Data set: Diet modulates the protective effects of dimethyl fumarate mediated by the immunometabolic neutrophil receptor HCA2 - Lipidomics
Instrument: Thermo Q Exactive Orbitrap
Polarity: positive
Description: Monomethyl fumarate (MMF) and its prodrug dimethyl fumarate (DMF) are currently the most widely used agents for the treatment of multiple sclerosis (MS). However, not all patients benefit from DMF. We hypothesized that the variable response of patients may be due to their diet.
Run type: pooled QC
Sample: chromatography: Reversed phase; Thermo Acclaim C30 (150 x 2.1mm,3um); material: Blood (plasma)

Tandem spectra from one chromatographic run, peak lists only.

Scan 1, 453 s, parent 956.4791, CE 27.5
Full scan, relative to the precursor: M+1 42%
89.060  49.2; 91.953  100.0; 133.087  26.4; 146.983  36.9; 217.865  23.2; 569.453  71.6; 693.444  66.8; 752.519  60.4

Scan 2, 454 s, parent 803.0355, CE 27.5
67.054  2.8; 71.073  2.4; 81.070  2.8; 83.086  2.9; 84.900  1.4; 86.097  46.1; 91.054  1.6; 91.950  5.4; 95.086  1.5; 97.101  1.8; 105.070  1.8; 109.102  1.5; 121.101  2.1; 146.982  100.0; 184.074  17.2; 188.009  1.6; 203.180  2.1; 221.142  1.6; 237.222  1.6; 308.147  1.5; 311.259  11.2; 445.785  1.5; 489.240  3.4; 597.492  10.4; 619.472  97.1; 619.577  2.5; 620.476  12.1; 743.461  9.3

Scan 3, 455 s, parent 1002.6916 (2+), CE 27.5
168.553  2.6; 171.826  2.5; 177.112  3.7; 201.321  2.5; 309.279  100.0; 310.284  14.5; 563.736  3.6; 1097.246  3.7

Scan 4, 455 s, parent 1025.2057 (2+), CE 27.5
177.113  3.8; 309.280  100.0; 310.284  12.9; 353.311  4.3; 443.586  4.5; 549.993  5.0; 628.676  4.4; 712.769  6.2; 1364.970  6.3; 1373.526  6.2; 1575.908  5.5

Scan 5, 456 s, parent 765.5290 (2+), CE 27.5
116.338  26.0; 141.656  26.6; 153.802  23.5; 184.074  100.0; 346.274  28.8; 582.458  33.3

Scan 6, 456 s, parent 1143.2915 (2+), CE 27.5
218.654  23.5; 303.894  27.7; 341.503  28.4; 377.832  24.0; 389.410  26.5; 499.019  31.1; 569.456  54.5; 595.474  100.0; 611.135  33.0; 719.466  66.9; 778.542  84.9; 911.998  31.3

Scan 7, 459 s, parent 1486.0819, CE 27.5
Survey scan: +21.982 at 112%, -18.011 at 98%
125.000  4.7; 142.814  2.4; 146.981  3.6; 152.126  2.4; 184.074  100.0; 299.725  2.8; 309.166  3.4; 577.723  2.9

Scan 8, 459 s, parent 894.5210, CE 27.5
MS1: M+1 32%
86.097  25.9; 91.950  100.0; 146.983  47.6; 151.076  13.7; 379.378  15.8; 593.724  14.3; 643.466  65.1

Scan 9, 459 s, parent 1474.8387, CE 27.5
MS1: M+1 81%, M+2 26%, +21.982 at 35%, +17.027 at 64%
138.055  57.1; 192.176  52.8; 204.088  100.0; 264.270  84.4; 320.869  68.9; 595.461  84.0; 600.046  65.7; 699.051  58.5

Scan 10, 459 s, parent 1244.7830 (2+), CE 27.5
204.088  33.2; 233.981  29.6; 234.263  31.7; 298.385  36.5; 412.927  38.4; 577.112  62.2; 595.473  56.3; 604.854  39.8; 645.483  95.2; 646.498  44.5; 669.487  49.7; 676.104  51.9; 719.469  57.9; 769.482  72.7; 778.536  100.0; 1126.129  45.4; 1815.507  51.7; 2169.709  56.1

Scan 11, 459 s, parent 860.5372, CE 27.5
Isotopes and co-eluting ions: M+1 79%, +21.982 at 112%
86.097  37.4; 91.953  92.9; 146.982  100.0; 184.074  37.6; 460.789  26.3; 556.998  24.1; 595.468  90.4; 619.468  41.3

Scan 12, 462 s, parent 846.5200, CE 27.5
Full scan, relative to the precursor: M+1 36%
86.097  42.0; 91.952  18.3; 95.086  2.2; 146.982  100.0; 162.956  4.3; 184.074  3.2; 188.009  2.9; 202.256  2.5; 204.127  2.3; 323.078  1.9; 465.237  3.7; 573.487  23.0; 595.327  3.0; 595.471  84.6; 719.463  31.0; 750.637  2.2; 778.537  22.0

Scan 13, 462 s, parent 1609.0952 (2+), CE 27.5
263.115  6.1; 345.024  8.2; 382.643  8.5; 595.473  27.2; 619.474  27.3; 620.478  23.8; 645.487  100.0; 646.495  32.7; 669.490  11.9; 719.465  22.0; 743.463  18.0; 769.479  46.7; 770.490  22.5; 778.362  9.2; 778.542  29.8; 802.544  23.5; 828.549  63.1; 829.559  18.7; 1038.299  9.9; 1426.802  10.6; 2010.951  11.0; 2687.091  12.0

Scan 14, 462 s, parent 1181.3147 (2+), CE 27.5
169.811  5.1; 198.089  4.5; 215.000  5.0; 256.813  5.1; 396.199  6.1; 412.949  6.4; 528.477  6.9; 573.489  20.2; 595.472  100.0; 596.472  27.0; 645.488  80.4; 646.494  23.1; 652.470  12.9; 719.467  63.1; 720.467  23.0; 769.480  37.7; 770.486  11.4; 778.535  73.2; 779.541  18.2; 828.555  34.1; 829.560  10.0; 1161.291  6.9; 2168.890  9.2

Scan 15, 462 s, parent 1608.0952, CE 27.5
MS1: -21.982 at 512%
132.708  7.5; 146.981  46.7; 148.316  9.5; 175.149  11.3; 184.074  14.2; 245.072  11.0; 463.290  13.3; 595.477  21.0; 619.473  71.0; 645.490  100.0; 658.787  13.8; 669.486  21.9; 743.468  19.5; 769.479  28.2; 778.534  22.1; 828.552  26.5; 865.617  14.9; 932.008  18.0

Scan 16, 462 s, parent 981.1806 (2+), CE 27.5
152.923  2.3; 177.113  3.0; 192.437  2.3; 309.280  100.0; 310.282  17.2; 335.598  2.9; 419.213  3.4; 469.588  3.4; 828.557  4.5

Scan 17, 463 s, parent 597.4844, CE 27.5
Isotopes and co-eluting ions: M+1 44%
55.055  27.7; 67.054  69.7; 81.070  68.2; 91.948  73.4; 91.954  74.5; 93.070  35.4; 95.086  100.0; 121.102  47.4; 281.238  34.9; 302.723  40.5; 362.670  36.5

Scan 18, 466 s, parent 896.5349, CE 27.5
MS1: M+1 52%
67.055  1.1; 81.070  1.1; 86.097  25.4; 91.953  2.9; 95.086  1.8; 119.086  1.1; 146.982  47.0; 188.009  1.7; 337.273  5.6; 465.237  1.6; 489.241  3.2; 508.828  1.0; 623.503  8.2; 645.487  100.0; 769.480  25.5; 777.324  1.0; 828.553  12.9

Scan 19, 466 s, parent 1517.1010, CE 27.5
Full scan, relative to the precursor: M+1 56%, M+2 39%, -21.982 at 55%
139.287  29.4; 146.982  73.4; 185.739  34.3; 244.965  29.1; 265.285  28.3; 277.361  28.4; 279.438  34.7; 337.372  33.0; 500.474  32.2; 528.474  100.0; 641.832  35.6; 645.481  63.4; 652.465  84.5; 678.477  32.8; 828.546  64.6; 964.983  36.8; 982.886  37.0

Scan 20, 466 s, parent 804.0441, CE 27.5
60.081  1.4; 86.097  15.5; 91.952  4.6; 95.086  1.2; 104.107  1.2; 120.888  1.1; 125.000  1.9; 146.982  27.1; 147.985  1.4; 184.074  100.0; 185.078  1.6; 363.654  1.0; 495.531  1.0; 509.375  1.1; 546.174  1.1; 597.498  1.1; 598.493  2.3; 619.468  3.8; 620.473  22.1; 744.463  3.2; 799.659  1.1; 799.827  1.3

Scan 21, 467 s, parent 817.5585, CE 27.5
64.968  12.3; 91.950  54.1; 184.074  100.0; 323.812  13.8; 339.976  14.0; 366.148  13.5

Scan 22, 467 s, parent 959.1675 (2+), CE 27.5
133.086  9.7; 157.639  2.6; 177.111  3.8; 198.689  3.1; 249.826  3.1; 261.849  3.4; 309.279  100.0; 310.284  14.4; 331.175  3.3; 356.416  3.3; 496.966  3.8; 543.460  3.6; 573.934  3.8; 624.695  4.1; 1890.257  4.8

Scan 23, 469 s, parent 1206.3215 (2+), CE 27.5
214.847  4.0; 595.471  36.1; 645.488  100.0; 646.496  20.9; 648.360  5.7; 719.470  20.5; 769.477  34.1; 770.483  8.9; 778.542  15.7; 828.550  32.3; 829.558  9.4; 1042.302  6.5; 1514.822  5.9; 2084.365  7.6

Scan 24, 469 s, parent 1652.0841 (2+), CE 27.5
305.168  28.0; 308.227  36.8; 358.747  34.3; 595.477  83.5; 645.489  100.0; 769.480  82.7; 828.552  56.1

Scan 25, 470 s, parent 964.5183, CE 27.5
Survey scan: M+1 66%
68.951  15.2; 86.097  31.0; 91.950  33.3; 91.955  27.2; 146.982  44.1; 186.133  17.8; 409.777  16.5; 528.937  19.2; 645.484  100.0; 646.390  19.2; 769.484  23.5; 828.538  19.4

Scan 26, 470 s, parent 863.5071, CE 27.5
86.081  23.3; 91.951  100.0; 146.982  44.0; 372.941  25.6; 595.472  45.8; 719.462  37.1; 810.895  25.4

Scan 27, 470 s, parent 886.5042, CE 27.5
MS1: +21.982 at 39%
69.054  13.9; 80.045  18.6; 86.097  18.1; 91.949  29.6; 91.954  39.0; 146.982  50.0; 373.359  20.3; 530.474  21.5; 637.134  18.1; 645.486  100.0; 721.732  23.1; 729.668  21.4; 740.314  21.6; 769.473  35.6; 828.561  23.8

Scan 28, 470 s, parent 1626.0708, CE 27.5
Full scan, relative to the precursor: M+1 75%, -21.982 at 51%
115.905  25.0; 128.614  26.4; 144.525  34.0; 145.328  30.1; 165.726  31.6; 184.073  100.0; 200.237  42.0; 215.344  36.8; 327.037  49.1; 480.922  49.5; 726.723  53.9; 780.115  54.2; 1178.439  60.2

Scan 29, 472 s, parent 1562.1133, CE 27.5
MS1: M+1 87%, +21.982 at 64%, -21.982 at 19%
125.000  2.2; 132.233  1.0; 146.982  3.9; 184.074  100.0; 184.098  1.8; 198.090  2.0; 242.168  1.3; 322.181  1.4; 500.487  1.7; 579.823  1.5; 645.490  5.3; 691.697  1.7; 1068.376  2.1; 1332.718  2.0

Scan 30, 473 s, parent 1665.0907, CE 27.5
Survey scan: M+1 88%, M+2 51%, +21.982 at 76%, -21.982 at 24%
115.458  2.0; 125.000  2.3; 140.199  2.0; 143.169  2.0; 146.982  13.0; 184.074  100.0; 196.581  2.6; 198.773  2.4; 207.798  3.5; 254.598  2.6; 318.808  3.1; 409.770  3.1; 469.048  3.6; 564.088  3.6; 621.490  12.8; 622.492  12.3; 623.489  4.2; 745.484  6.4; 746.479  5.8; 804.555  4.3; 805.552  4.3; 806.579  4.7; 1156.333  5.1
